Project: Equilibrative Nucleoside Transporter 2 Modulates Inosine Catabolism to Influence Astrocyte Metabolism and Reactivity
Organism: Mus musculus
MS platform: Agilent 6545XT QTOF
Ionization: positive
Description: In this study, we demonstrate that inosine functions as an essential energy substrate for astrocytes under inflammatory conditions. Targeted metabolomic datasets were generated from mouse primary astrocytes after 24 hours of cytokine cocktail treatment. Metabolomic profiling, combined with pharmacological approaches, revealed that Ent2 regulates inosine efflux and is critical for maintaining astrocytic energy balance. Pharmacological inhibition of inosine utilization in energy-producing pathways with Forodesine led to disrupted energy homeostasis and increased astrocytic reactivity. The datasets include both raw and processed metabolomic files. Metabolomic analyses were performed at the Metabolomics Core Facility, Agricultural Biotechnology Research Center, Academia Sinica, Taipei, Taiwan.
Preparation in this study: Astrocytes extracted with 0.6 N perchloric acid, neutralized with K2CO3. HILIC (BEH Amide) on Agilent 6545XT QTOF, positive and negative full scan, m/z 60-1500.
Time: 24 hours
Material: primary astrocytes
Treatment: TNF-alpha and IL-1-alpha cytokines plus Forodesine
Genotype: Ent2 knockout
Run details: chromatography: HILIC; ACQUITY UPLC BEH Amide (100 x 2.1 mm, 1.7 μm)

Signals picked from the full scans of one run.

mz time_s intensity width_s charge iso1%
251.982 554 2.4e2 4 - -
84.045 555 4.7e2 162 - -
155.069 555 4.3e2 7 - -
200.094 555 3.1e2 7 - -
143.154 555 2.9e2 4 - -
413.265 555 2.4e2 5 - -
183.101 556 2.9e2 6 - -
142.142 556 2.4e2 5 - -
123.117 557 3.1e2 4 - -
116.071 557 2.8e2 5 - -
212.095 557 5.2e2 169 - -
137.097 558 3.9e2 12 - -
544.677 558 3.5e2 2 - -
544.877 559 4.5e2 4 - -
111.080 560 7.0e2 34 - -
155.070 560 3.9e2 5 - -
112.076 560 3.3e2 19 - -
165.054 561 2.8e2 3 - -
143.154 561 3.5e2 3 - -
250.987 561 3.2e2 2 - -
337.141 562 3.2e2 13 - -
223.045 562 4.2e2 46 - -
263.145 562 2.4e2 5 - -
153.091 564 4.5e2 140 - -
109.064 564 4.8e2 27 - -
125.071 565 2.8e2 10 - -
85.066 565 3.7e2 7 - -
128.070 565 3.5e2 26 - -
116.071 565 3.3e2 5 - -
122.096 567 3.8e2 50 - -
152.070 567 3.5e2 11 - -
111.044 567 2.9e2 14 - -
123.055 568 3.2e2 7 - -
203.222 568 3.2e2 4 - -
121.040 569 2.8e2 5 - -
413.265 569 3.2e2 3 - -
195.121 569 2.8e2 6 - -
141.091 570 3.1e2 16 - -
98.975 570 3.1e2 8 - -
123.116 571 4.3e2 4 - -
251.981 571 3.0e2 6 - -
124.076 572 2.9e2 4 - -
112.076 572 2.8e2 4 - -
183.101 572 3.9e2 9 - -
250.987 572 3.3e2 9 - -
222.112 573 7.4e2 260 - -
100.076 573 3.9e2 5 - -
137.097 574 4.2e2 41 - -
73.085 574 3.1e2 7 - -
109.064 574 5.9e2 15 - -
156.139 574 4.1e2 18 - -
343.144 574 3.4e2 3 - -
108.044 575 3.0e2 8 - -
203.222 576 2.6e2 4 - -
129.102 577 3.2e2 7 - -
182.081 578 4.5e2 55 - -
337.141 578 2.8e2 11 - -
235.060 580 5.5e2 154 - -
176.092 580 2.8e2 7 - -
112.076 581 3.1e2 9 - -
128.070 581 4.1e2 12 - -
391.283 582 3.2e2 2 - -
320.873 582 2.4e2 8 - -
124.076 583 4.0e2 11 - -
122.096 583 2.7e2 7 - -
129.102 584 2.9e2 4 - -
200.094 584 3.3e2 11 - -
359.123 585 7.0e2 175 - -
119.087 585 3.7e2 12 - -
152.070 585 3.4e2 10 - -
183.101 585 2.9e2 4 - -
125.096 586 3.2e2 3 - -
121.065 586 2.9e2 3 - -
154.086 586 2.7e2 7 - -
430.160 586 2.6e2 4 - -
122.096 588 3.9e2 19 - -
111.044 588 3.4e2 7 - -
136.062 588 3.0e2 16 - -
141.091 588 2.8e2 3 - -
165.054 589 3.1e2 16 - -
155.107 591 2.7e2 8 - -
98.975 591 5.0e2 17 - -
156.139 592 3.3e2 4 - -
200.094 593 3.0e2 6 - -
123.117 593 3.0e2 3 - -
152.070 594 3.4e2 4 - -
320.874 594 2.7e2 3 - -
107.086 594 3.6e2 49 - -
153.138 594 3.3e2 9 - -
83.050 595 3.3e2 4 - -
109.064 595 5.0e2 39 - -
128.070 595 3.9e2 29 - -
121.064 596 2.9e2 5 - -
138.066 597 3.4e2 27 - -
119.087 597 3.3e2 23 - -
180.998 598 6.8e2 160 - -
111.044 598 3.8e2 6 - -
153.138 598 3.2e2 5 - -
116.071 598 3.0e2 5 - -
195.138 598 3.7e2 3 - -
123.116 598 2.9e2 4 - -
79.054 600 4.9e2 90 - -
129.102 600 2.8e2 9 - -
111.080 601 6.1e2 64 - -
124.076 601 3.5e2 4 - -
108.044 601 2.9e2 6 - -
205.035 602 5.6e2 175 - -
195.122 602 3.5e2 15 - -
125.095 602 3.2e2 3 - -
430.160 602 3.1e2 11 - -
243.218 603 7.0e2 26 - -
425.362 603 2.9e2 3 - -
251.981 604 3.5e2 12 - -
116.071 604 3.1e2 4 - -
156.139 604 4.6e2 8 - -
155.070 605 4.4e2 78 - -
123.116 606 3.1e2 9 - -
337.141 606 3.4e2 10 - -
99.099 607 3.2e2 3 - -
375.097 608 3.2e2 5 - -
130.142 608 2.7e2 5 - -
425.362 610 3.2e2 8 - -
121.040 610 2.9e2 6 - -
156.139 610 4.0e2 4 - -
165.054 610 3.1e2 4 - -
152.070 611 3.1e2 14 - -
136.062 611 2.6e2 4 - -
200.094 611 3.7e2 8 - -
320.873 611 3.1e2 3 - -
103.955 612 3.9e2 64 - -
153.138 612 3.6e2 7 - -
114.092 612 2.8e2 5 - -
129.101 613 3.1e2 7 - -
413.265 613 2.5e2 5 - -
195.122 614 2.8e2 7 - -
116.071 614 2.7e2 2 - -
111.044 614 3.7e2 5 - -
183.101 614 3.1e2 11 - -
81.913 615 6.9e2 127 - -
121.039 615 3.1e2 4 - -
154.086 616 2.8e2 9 - -
100.076 617 3.6e2 44 - -
123.116 617 2.6e2 3 - -
137.097 617 3.8e2 11 - -
124.076 617 3.3e2 14 - -
425.362 618 3.4e2 8 - -
152.070 618 3.3e2 6 - -
160.901 620 5.0e2 58 - -
138.951 620 4.8e2 93 - -
155.107 620 2.8e2 3 - -
123.055 621 3.2e2 7 - -
182.081 621 3.6e2 31 - -
116.071 621 3.1e2 5 - -
430.160 621 2.6e2 5 - -
129.102 622 3.3e2 5 - -
121.064 622 2.7e2 5 - -
122.096 622 3.7e2 23 - -
413.264 623 2.9e2 8 - -
91.054 624 6.2e2 117 - -
156.139 625 4.7e2 19 - -
137.097 625 4.3e2 48 - -
123.117 625 2.9e2 7 - -
111.044 626 3.2e2 6 - -
116.071 626 2.7e2 7 - -
179.106 626 2.6e2 4 - -
139.075 627 4.4e2 75 - -
112.076 627 3.2e2 5 - -
138.066 628 4.2e2 3 - -
108.044 628 3.0e2 14 - -
320.872 629 2.7e2 4 - -
337.141 630 2.8e2 5 - -
251.982 631 2.8e2 3 - -
138.066 631 3.8e2 12 - -
430.159 632 3.0e2 6 - -
143.154 633 2.8e2 8 - -
165.054 633 2.8e2 2 - -
84.045 633 3.9e2 40 - -
128.070 633 3.8e2 20 - -
100.076 634 4.1e2 13 - -
125.071 634 3.6e2 24 - -
425.362 635 2.4e2 2 - -
125.096 636 4.5e2 5 - -
124.077 636 4.0e2 11 - -
111.044 637 3.4e2 13 - -
78.985 638 1.0e3 205 - -
251.981 638 3.0e2 10 - -
136.062 638 2.6e2 6 - -
320.872 638 2.6e2 5 - -
223.045 639 4.0e2 33 - -
116.071 639 3.0e2 11 - -
109.064 639 4.1e2 7 - -
430.160 640 2.5e2 4 - -
152.070 641 3.8e2 11 - -
154.085 641 3.4e2 3 - -
156.139 641 3.7e2 8 - -
200.094 641 2.7e2 4 - -
153.138 642 3.3e2 8 - -
337.141 643 3.1e2 16 - -
413.264 643 2.9e2 9 - -
391.284 643 2.4e2 3 - -
